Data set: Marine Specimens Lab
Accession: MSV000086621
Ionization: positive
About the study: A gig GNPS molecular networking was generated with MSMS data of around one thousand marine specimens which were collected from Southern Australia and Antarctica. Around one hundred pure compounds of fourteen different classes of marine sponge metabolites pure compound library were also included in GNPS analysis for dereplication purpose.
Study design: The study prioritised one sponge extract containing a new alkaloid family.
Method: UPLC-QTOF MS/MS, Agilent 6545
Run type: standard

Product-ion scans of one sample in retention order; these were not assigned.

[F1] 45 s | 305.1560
100.989:30 111.048:28 116.032:19 119.051:47 131.025:54 144.046:25 145.052:19 146.025:28 146.062:64 147.990:61 158.972:44 159.103:77 160.070:82 161.123:13 172.036:100 172.960:11 174.057:17 177.902:22 210.928:47 214.928:18 272.088:25 287.104:26

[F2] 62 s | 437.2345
114.104:7 129.100:2 144.014:3 186.112:7 264.977:2 292.854:4 319.030:2 386.325:8 434.980:1 437.238:100

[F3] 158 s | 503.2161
112.071:7 133.053:6 145.097:23 183.005:15 194.047:7 209.024:10 218.146:9 219.038:9 227.030:7 241.015:11 279.156:100 280.163:5 282.165:10 427.196:12 427.215:7 428.196:18 429.192:7 447.164:9 455.390:5 471.190:5 488.224:7 503.211:36

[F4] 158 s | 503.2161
119.031:23 163.971:24 196.992:5 203.091:17 208.035:19 218.094:22 219.193:15 247.073:41 252.048:16 279.048:25 279.103:100 280.111:38 429.167:15 470.223:4 471.139:23 473.162:41 474.131:14 485.169:21 501.069:6

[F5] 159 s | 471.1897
133.029:14 136.012:5 175.018:16 176.111:18 177.020:20 177.047:2 189.034:4 204.078:12 213.002:7 247.078:100 248.080:15 295.997:21 355.141:8 418.149:8 455.345:3 456.153:4

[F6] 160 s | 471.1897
204.998:4 234.114:4 246.300:9 247.135:100 248.136:85 249.070:2 264.179:14 455.200:2 471.187:33

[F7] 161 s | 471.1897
120.951:13 196.082:4 218.005:10 247.134:100 247.805:4 248.146:20 427.201:12

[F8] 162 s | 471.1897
178.077:20 202.141:38 202.170:3 240.022:13 246.912:35 247.125:100 437.188:5 471.193:5

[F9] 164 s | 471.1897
109.095:2 163.082:3 181.062:3 203.124:12 205.073:12 211.086:6 247.129:100 248.137:18 292.157:7 417.202:12

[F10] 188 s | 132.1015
100.935:57 132.098:100

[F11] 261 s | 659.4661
161.044:2 177.123:1 210.751:1 234.072:1 249.724:1 375.197:1 444.676:1 497.921:1 655.610:1 659.471:100
